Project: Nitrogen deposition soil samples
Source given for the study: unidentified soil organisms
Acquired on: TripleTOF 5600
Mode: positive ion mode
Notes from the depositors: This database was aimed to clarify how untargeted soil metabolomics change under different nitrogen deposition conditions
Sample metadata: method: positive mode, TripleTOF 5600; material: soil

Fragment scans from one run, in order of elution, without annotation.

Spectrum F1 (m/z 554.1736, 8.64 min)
73.0479 (1094) 147.0675 (273) 207.0318 (2367) 223.0630 (3210) 266.9992 (4382) 281.0516 (4019) 297.0813 (724) 341.0165 (516) 353.9594 (214) 355.0690 (10000) 371.0999 (6646)

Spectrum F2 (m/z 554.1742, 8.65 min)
73.0486 (1257) 191.0036 (220) 207.0330 (2380) 223.0641 (3789) 265.0229 (487) 267.0000 (4753) 281.0532 (3826) 297.0821 (381) 326.9642 (206) 341.0157 (582) 355.0697 (10000) 356.0836 (217) 371.1020 (6846)

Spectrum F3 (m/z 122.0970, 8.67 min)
41.0404 (231) 51.0250 (386) 53.0391 (701) 65.0389 (259) 66.0440 (361) 67.0533 (215) 77.0387 (2720) 78.0361 (555) 79.0539 (3623) 80.0597 (274) 81.0681 (487) 92.0486 (345) 93.0537 (156) 94.0659 (350) 106.0643 (2438) 107.0735 (1594) 120.0802 (726) 122.0950 (10000)

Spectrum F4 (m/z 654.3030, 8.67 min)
107.0487 (384) 121.0987 (891) 131.0604 (464) 133.0641 (892) 145.0636 (325) 159.0838 (681) 163.0758 (1545) 177.0882 (404) 251.1128 (428) 307.2326 (473) 405.4066 (544) 569.4030 (1923) 569.4246 (805) 583.4341 (1467) 601.4464 (497) 619.3107 (1176) 619.4232 (1176) 654.3033 (10000)

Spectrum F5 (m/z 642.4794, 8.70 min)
107.0479 (228) 133.0636 (458) 147.0814 (802) 163.0759 (422) 173.1097 (290) 189.0932 (243) 256.2642 (10000) 256.2941 (353) 257.2719 (283) 263.1592 (358) 263.2038 (429) 299.1039 (953) 311.2715 (311) 346.1607 (328) 387.2911 (260) 589.4884 (428) 601.4109 (324) 624.5415 (1102)

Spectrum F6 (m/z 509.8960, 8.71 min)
102.0930 (696) 107.0488 (654) 121.0645 (316) 133.0638 (530) 145.0630 (1107) 147.0758 (209) 149.0600 (280) 163.0753 (953) 181.0865 (773) 219.0995 (255) 254.2454 (549) 256.2625 (10000) 257.2686 (276) 281.2494 (867) 325.1357 (207) 457.3986 (737) 475.3470 (250)

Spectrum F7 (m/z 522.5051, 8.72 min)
98.9834 (1310) 107.0830 (227) 113.0978 (233) 250.1795 (347) 256.2611 (1750) 256.2761 (2634) 267.2475 (4292) 267.7376 (1077) 267.7538 (359) 276.2503 (729) 394.8742 (10000) 395.3723 (4797) 403.8784 (2203) 404.3881 (1323) 447.3592 (464) 522.5076 (3259)

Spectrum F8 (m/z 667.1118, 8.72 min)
158.0076 (1285) 172.0262 (670) 256.2651 (10000) 285.2586 (432) 353.2793 (1921) 393.3334 (507) 411.3482 (1555) 411.8210 (1555) 411.8454 (3630) 412.3393 (1038) 412.3536 (2595) 539.4696 (2959) 539.4958 (1187) 539.9691 (2079) 539.9920 (2375) 567.4359 (7915) 568.4456 (4873) 614.4839 (2534)

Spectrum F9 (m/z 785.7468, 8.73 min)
211.1335 (516) 275.2380 (5576) 275.7340 (1180) 402.8567 (6738) 403.3620 (2856) 530.4890 (10000) 530.9893 (2866) 539.4713 (413)

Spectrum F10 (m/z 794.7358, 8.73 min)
256.2614 (5181) 257.2661 (1741) 275.2347 (964) 284.2849 (523) 402.8586 (1089) 410.8485 (786) 411.3558 (1022) 411.8485 (3997) 412.3480 (2739) 538.9858 (540) 539.2810 (540) 539.3691 (817) 539.4055 (1090) 539.4811 (10000) 539.5104 (545) 539.9694 (3242) 539.9931 (1703) 567.4429 (4954)

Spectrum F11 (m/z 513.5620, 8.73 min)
88.0765 (287) 102.0917 (213) 256.2624 (9692) 257.2655 (10000) 258.2687 (7856)

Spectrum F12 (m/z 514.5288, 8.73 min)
256.2635 (3457) 257.2672 (7163) 258.2704 (10000) 259.2732 (2808)

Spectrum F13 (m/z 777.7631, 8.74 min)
89.0835 (354) 256.2666 (3801) 257.2653 (4209) 258.2712 (5825) 259.2686 (3523) 394.8719 (7949) 395.3778 (1118) 403.8823 (4897) 497.2079 (1951) 522.5028 (10000) 522.9946 (4573)

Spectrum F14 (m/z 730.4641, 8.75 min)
81.0702 (556) 133.0618 (949) 143.1057 (492) 163.0805 (854) 256.2601 (10000) 267.1079 (673) 282.2755 (1037) 291.1353 (527) 359.2521 (585) 431.2760 (1495) 439.2905 (647) 449.3123 (4253) 449.3568 (981) 449.3775 (654) 457.1907 (880) 475.3369 (673) 695.4907 (814) 730.4722 (5977)

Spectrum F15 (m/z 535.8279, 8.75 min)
81.0715 (695) 83.0879 (528) 100.0711 (386) 104.1090 (591) 109.1009 (605) 133.1041 (668) 135.1190 (561) 179.1745 (775) 184.0716 (4189) 205.2033 (553) 254.2500 (769) 256.2627 (10000) 263.2326 (3582) 280.2645 (1454) 281.0483 (4026) 282.2805 (3567) 282.2938 (972) 341.0043 (356)

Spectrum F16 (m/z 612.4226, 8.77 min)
81.0747 (646) 100.0750 (479) 105.0677 (245) 107.0503 (247) 111.1172 (252) 114.0946 (511) 117.0983 (518) 133.0622 (1655) 135.1156 (834) 135.1271 (834) 147.0821 (870) 163.0764 (1832) 181.0801 (643) 247.2384 (4136) 265.2534 (3894) 282.2797 (10000) 559.4219 (1131)

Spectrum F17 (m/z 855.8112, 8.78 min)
293.2634 (1819) 293.7639 (281) 302.2801 (285) 302.7751 (380) 395.3707 (652) 395.3949 (435) 433.8944 (4980) 434.3969 (3296) 442.9030 (920) 574.5319 (10000) 575.0294 (7397)

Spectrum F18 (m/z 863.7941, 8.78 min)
283.2860 (209) 301.2521 (5493) 301.7462 (431) 433.8794 (517) 433.9057 (3262) 434.3915 (1552) 441.8893 (10000) 442.3953 (3394) 442.8983 (2089) 574.5087 (2856) 574.5499 (991) 575.0222 (595) 582.5137 (7158) 583.0251 (1198)

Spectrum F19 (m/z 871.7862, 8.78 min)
265.2505 (637) 282.2865 (821) 301.2580 (2617) 301.7553 (679) 308.7408 (1802) 309.2375 (5728) 309.7359 (1289) 441.8780 (1541) 441.8976 (1021) 449.3826 (724) 449.8723 (10000) 450.3760 (3821) 572.4224 (935) 590.0130 (949) 590.4263 (1780) 590.4988 (1417) 590.5151 (5068) 591.0107 (4512)

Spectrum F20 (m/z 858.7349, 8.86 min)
83.0876 (250) 97.1012 (759) 109.1006 (470) 111.1173 (453) 123.1150 (275) 137.1319 (343) 139.1470 (270) 151.1469 (249) 153.1637 (251) 361.3836 (2369) 379.3531 (218) 379.3942 (8242) 397.4007 (2159) 399.3399 (373) 415.4139 (10000) 577.4634 (3298)

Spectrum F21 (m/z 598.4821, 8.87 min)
45.0425 (305) 71.0892 (383) 81.0735 (613) 89.0580 (964) 97.1017 (671) 133.0880 (786) 177.1096 (1511) 177.1246 (605) 327.1997 (2054) 371.2388 (2188) 581.4442 (1095) 581.4715 (2737) 598.4822 (10000)

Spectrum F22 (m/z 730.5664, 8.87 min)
57.0714 (231) 95.0816 (298) 131.0735 (350) 133.0978 (823) 135.1137 (237) 142.1596 (243) 147.1165 (371) 177.1097 (1283) 309.2335 (891) 431.3258 (635) 449.2984 (10000) 449.3613 (2375) 449.8794 (3457) 695.3913 (806) 713.5166 (817) 730.5712 (7129)

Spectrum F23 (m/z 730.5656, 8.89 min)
81.0683 (458) 89.0587 (423) 133.0866 (1550) 135.1143 (223) 161.1364 (487) 177.1099 (1362) 177.1651 (170) 282.2859 (430) 304.2534 (223) 309.2343 (450) 377.3297 (497) 449.3071 (6499) 449.3689 (1628) 449.3962 (271) 695.3929 (675) 713.5235 (2734) 730.5579 (10000)

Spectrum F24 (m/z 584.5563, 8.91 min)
135.1108 (547) 155.1088 (439) 247.2341 (740) 265.2512 (1915) 282.2710 (3359) 304.2620 (10000) 549.4547 (1930)

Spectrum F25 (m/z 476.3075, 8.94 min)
81.0676 (432) 107.0853 (745) 116.9671 (2319) 152.9897 (1187) 195.0350 (10000) 195.1153 (1340) 313.2695 (2546) 458.3615 (2566)

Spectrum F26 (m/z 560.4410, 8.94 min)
57.0713 (222) 89.0587 (1111) 133.0887 (679) 149.0232 (10000) 195.0334 (1234) 205.0819 (1265) 205.0909 (7754) 251.1821 (2781) 251.1958 (933) 264.2625 (1915) 279.1626 (4912) 279.1759 (984) 282.2891 (495) 313.2716 (2345) 465.3459 (3176) 542.4623 (1372) 542.4886 (3772) 560.4423 (1394)

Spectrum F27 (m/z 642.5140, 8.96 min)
45.0363 (416) 89.0598 (2524) 95.0872 (605) 127.1528 (583) 133.0846 (3091) 177.1081 (1307) 217.1524 (609) 221.1407 (461) 299.2847 (537) 319.2787 (739) 325.2329 (746) 360.3275 (1669) 361.3304 (2358) 589.4689 (3640) 607.5314 (765) 625.4837 (4248) 625.5191 (776) 642.5085 (10000)

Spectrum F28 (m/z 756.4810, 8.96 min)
133.0602 (545) 145.0630 (765) 147.0836 (385) 163.0758 (1009) 247.2382 (873) 265.2500 (388) 265.2618 (775) 267.0980 (389) 282.2797 (10000) 325.1463 (715) 351.1529 (595) 417.2146 (648) 439.3061 (998) 457.1863 (679) 457.2980 (679) 475.3600 (1211) 721.5792 (640) 721.6229 (853)

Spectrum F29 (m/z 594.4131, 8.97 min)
83.0867 (432) 95.0885 (438) 97.1003 (778) 109.1006 (579) 111.1194 (320) 114.0927 (338) 121.1003 (305) 133.0656 (334) 135.1157 (367) 145.0664 (335) 149.1319 (563) 165.1626 (306) 247.2450 (1368) 265.2535 (1760) 282.2775 (10000) 379.3935 (853) 415.4105 (591) 559.4067 (564)

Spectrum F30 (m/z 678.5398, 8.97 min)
75.0421 (1265) 85.1014 (1647) 113.0004 (1381) 163.0739 (2073) 184.0715 (881) 271.1517 (2137) 280.2611 (3259) 280.2731 (2445) 282.2780 (4089) 285.2730 (1644) 379.3199 (6323) 379.3317 (1265) 397.1878 (2588) 397.2635 (10000) 397.2818 (1941) 397.3328 (1941) 397.3483 (1941) 661.4686 (1670)

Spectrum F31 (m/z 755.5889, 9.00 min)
282.2809 (1376) 283.2790 (1235) 362.1849 (1364) 362.2086 (390) 382.3385 (634) 418.2548 (1989) 420.3913 (490) 437.3660 (1642) 438.3635 (2671) 455.3624 (1420) 455.3826 (1768) 456.3768 (5547) 473.4095 (371) 474.3101 (4966) 720.5227 (641) 737.4910 (834) 738.5529 (278) 755.5840 (10000)

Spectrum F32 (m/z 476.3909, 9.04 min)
69.0717 (480) 93.0681 (557) 95.0853 (804) 97.1037 (813) 116.9684 (488) 135.1137 (479) 195.0348 (3667) 213.1850 (1084) 289.2880 (842) 307.2977 (1157) 313.2766 (1022) 335.2940 (1208) 353.3031 (620) 367.3193 (2439) 409.3340 (2920) 427.3531 (1534) 441.3486 (10000) 441.3884 (520)

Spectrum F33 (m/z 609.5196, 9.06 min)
81.0711 (2628) 95.0871 (3072) 121.1004 (3474) 137.1319 (1585) 147.1166 (1641) 184.1340 (1531) 212.1659 (3268) 263.2430 (3273) 266.9991 (2211) 279.2354 (1696) 280.2613 (8649) 281.0475 (1890) 296.2542 (1553) 355.0761 (5507) 574.4456 (10000) 591.4060 (1645) 592.4421 (2196) 592.5005 (2196)

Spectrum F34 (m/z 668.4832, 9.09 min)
107.0827 (1715) 109.1000 (1384) 127.0805 (1494) 147.0813 (1607) 199.1478 (1402) 200.1620 (4219) 282.2812 (4174) 296.2906 (3421) 615.4858 (3698) 615.5057 (2466) 632.5549 (10000) 632.5976 (1666) 632.6080 (2917) 632.6226 (6618) 650.5544 (1690) 650.5922 (2535) 650.6679 (6759) 651.5125 (5073)

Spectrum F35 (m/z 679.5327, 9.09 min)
100.1129 (479) 364.3557 (801) 379.3666 (1523) 379.3840 (1183) 381.3855 (2847) 427.4295 (1410) 445.4344 (938) 463.4525 (2340) 481.4753 (580) 499.4672 (616) 499.4853 (296) 517.4770 (3125) 517.5131 (958) 641.5452 (366) 643.6136 (10000) 661.6203 (2151) 661.6525 (462) 679.5385 (624)

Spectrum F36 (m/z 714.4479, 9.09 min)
163.0761 (2246) 195.0660 (8457) 222.0869 (2218) 251.1067 (858) 278.2860 (5845) 282.2877 (909) 379.3762 (2240) 381.3781 (1849) 409.1758 (1642) 415.3634 (827) 437.1725 (10000) 643.4695 (1373) 643.6075 (2059) 643.6354 (1373) 661.4558 (2087) 679.4666 (5996) 679.5516 (1411) 697.4863 (1072)

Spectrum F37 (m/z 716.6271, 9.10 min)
105.0693 (392) 355.3025 (226) 382.3081 (840) 384.3076 (258) 384.3270 (2031) 386.3495 (212) 399.3352 (1796) 401.3552 (2600) 663.5771 (10000) 663.6269 (248) 681.4935 (437) 681.6003 (3049) 699.5697 (1907) 699.5997 (4810)

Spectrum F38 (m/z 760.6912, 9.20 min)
355.3011 (403) 384.3297 (3181) 401.3540 (3271) 665.6000 (10000) 666.6011 (222) 683.6105 (2366) 701.6187 (6064) 760.6877 (1147)

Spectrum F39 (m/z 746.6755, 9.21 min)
355.3024 (362) 384.3263 (3357) 401.3511 (2856) 665.5967 (10000) 683.6036 (2341) 701.6166 (4658) 723.5955 (4370) 746.6749 (717)

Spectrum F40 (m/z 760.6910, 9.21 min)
355.2949 (364) 367.3029 (250) 384.3246 (3772) 401.3531 (3225) 665.5400 (296) 665.5982 (10000) 683.6017 (2272) 701.6183 (5308) 702.6293 (209) 760.6838 (1048)

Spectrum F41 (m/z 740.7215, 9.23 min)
100.1128 (321) 364.3566 (724) 381.3834 (2800) 441.3923 (244) 645.6261 (10000) 646.6279 (211) 663.6371 (3272) 681.6485 (7915)

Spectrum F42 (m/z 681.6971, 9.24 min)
100.1130 (870) 364.3566 (1963) 381.3820 (3918) 382.3893 (248) 627.6160 (264) 645.6232 (10000) 646.6331 (1598) 663.6337 (2974)

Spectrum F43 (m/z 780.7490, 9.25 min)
100.1129 (510) 364.3429 (354) 364.3627 (663) 381.3841 (5234) 587.4587 (449) 627.5936 (232) 645.5833 (353) 645.6255 (10000) 645.6848 (353) 646.6321 (530) 663.6348 (1432) 663.6478 (358) 681.6016 (242) 681.6481 (7773) 682.6470 (363) 740.5950 (756)

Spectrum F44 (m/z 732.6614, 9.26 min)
131.0856 (294) 355.3009 (401) 384.3235 (3711) 401.3536 (2108) 665.5915 (10000) 666.6003 (420) 683.6044 (1063) 697.4368 (297) 701.6182 (3174) 732.6576 (406)

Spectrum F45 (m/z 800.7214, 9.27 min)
100.1127 (923) 117.1409 (315) 363.3553 (224) 364.3547 (1589) 381.3832 (10000) 384.3192 (704) 401.3527 (907) 645.6270 (6299) 665.5569 (537) 665.5842 (2175) 665.6103 (1368) 683.5895 (280) 683.6191 (824) 701.6129 (1794)

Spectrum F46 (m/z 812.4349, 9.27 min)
171.0999 (392) 321.2028 (536) 405.1431 (1851) 437.1697 (2759) 485.2005 (451) 495.2129 (801) 517.2349 (799) 527.3469 (418) 535.2453 (583) 549.2615 (2036) 695.3235 (572) 713.3336 (1636) 713.3606 (712) 731.3505 (401) 745.3657 (4551) 763.3749 (9688) 795.3865 (577) 812.4290 (10000)

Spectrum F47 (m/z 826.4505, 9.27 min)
185.1180 (908) 237.1462 (803) 405.1471 (2100) 437.1737 (2179) 503.2123 (817) 517.2314 (1653) 535.2431 (1879) 549.2601 (1833) 709.3248 (659) 727.3521 (1527) 731.3323 (827) 741.3721 (1150) 745.3290 (835) 745.3768 (1147) 759.3805 (3738) 759.4149 (1118) 777.3965 (10000) 826.4440 (7856)

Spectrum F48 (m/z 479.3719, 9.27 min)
81.0728 (923) 95.0845 (833) 109.1030 (357) 135.1146 (199) 195.0340 (477) 444.3105 (360) 479.3661 (10000)

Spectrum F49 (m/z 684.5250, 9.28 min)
100.1122 (364) 365.3590 (547) 366.3610 (373) 367.3531 (269) 382.3856 (1576) 383.3900 (1637) 384.3051 (256) 384.3261 (908) 384.3792 (346) 385.3229 (1240) 401.3443 (609) 402.3532 (938) 613.4645 (242) 646.6254 (1298) 647.6497 (637) 648.6298 (10000) 649.5061 (562) 666.6122 (5752)

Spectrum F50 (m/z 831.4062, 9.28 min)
645.6390 (287) 649.3853 (1157) 663.3658 (277) 663.4032 (3784) 663.4441 (346) 664.4033 (83) 702.6282 (114) 782.4097 (90) 796.5090 (121) 813.5480 (92) 817.3950 (507) 817.4443 (123) 831.3987 (10000)

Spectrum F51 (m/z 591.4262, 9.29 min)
83.0876 (217) 88.0774 (437) 95.0865 (238) 97.1019 (271) 111.1157 (275) 121.1023 (261) 135.1169 (267) 247.2394 (374) 265.2526 (299) 275.2711 (562) 282.2767 (2312) 284.2935 (10000) 293.2824 (341) 307.2795 (416) 308.2943 (1219) 310.3072 (3232) 411.3604 (6025) 573.4686 (441)

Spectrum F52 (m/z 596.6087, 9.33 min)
84.0900 (248) 97.1029 (347) 135.1160 (229) 276.2770 (676) 277.2816 (678) 278.2789 (239) 284.2959 (3167) 285.2997 (9521) 286.3012 (10000) 287.3046 (3757) 293.2937 (291) 294.2877 (790) 295.2931 (710) 296.3020 (269) 310.3101 (1326) 311.3145 (4502) 312.3184 (5542) 313.3188 (2391)

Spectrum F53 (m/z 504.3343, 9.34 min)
116.9676 (1693) 134.9743 (252) 163.0388 (415) 195.0369 (10000) 284.2950 (731) 469.3767 (1407)

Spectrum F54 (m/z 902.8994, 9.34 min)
275.2779 (501) 284.2957 (3491) 293.2843 (708) 310.3105 (10000) 593.5975 (2352) 619.6087 (2174)

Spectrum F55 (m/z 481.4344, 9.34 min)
67.0560 (1213) 95.0855 (1694) 109.0992 (1736) 119.0835 (1337) 155.1051 (10000) 172.1320 (9263) 172.2013 (231) 310.3087 (928)

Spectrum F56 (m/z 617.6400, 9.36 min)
107.0878 (656) 109.1038 (994) 125.0951 (473) 307.2788 (2037) 308.2868 (1479) 332.2894 (10000) 333.2948 (9045) 334.2981 (8094) 408.3752 (854) 417.4056 (432) 435.4119 (441) 599.4916 (2587) 599.5124 (518)

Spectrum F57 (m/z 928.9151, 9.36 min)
83.0870 (298) 95.0869 (244) 97.1024 (340) 111.1167 (295) 114.0928 (212) 121.1044 (228) 135.1182 (331) 149.1351 (327) 177.1632 (230) 268.2971 (255) 275.2752 (1149) 293.2860 (1372) 310.3108 (10000) 619.4822 (215) 619.6060 (3540)

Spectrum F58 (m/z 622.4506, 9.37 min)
83.0869 (410) 95.0873 (273) 97.1025 (551) 111.1180 (335) 149.1330 (293) 275.2749 (656) 276.2782 (897) 277.2800 (865) 278.2868 (290) 293.2836 (820) 294.2878 (1573) 295.2938 (1348) 296.2946 (383) 310.3116 (2678) 311.3152 (5991) 312.3183 (10000) 313.3195 (3276) 622.4510 (549)

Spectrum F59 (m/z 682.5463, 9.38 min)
100.1130 (428) 310.3104 (443) 364.3582 (391) 365.3614 (723) 381.3830 (765) 382.3874 (2494) 646.6292 (10000) 664.6418 (2479)

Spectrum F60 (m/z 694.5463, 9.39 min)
86.0984 (1066) 213.1609 (845) 231.1717 (4893) 284.2893 (1301) 310.3079 (3049) 367.3228 (924) 367.3459 (1387) 384.3411 (2269) 411.3236 (1858) 411.3748 (1957) 419.3650 (2074) 447.3587 (4478) 465.3650 (1353) 564.4349 (2749) 649.5023 (737) 677.5099 (10000) 677.5597 (1255) 694.5513 (2415)
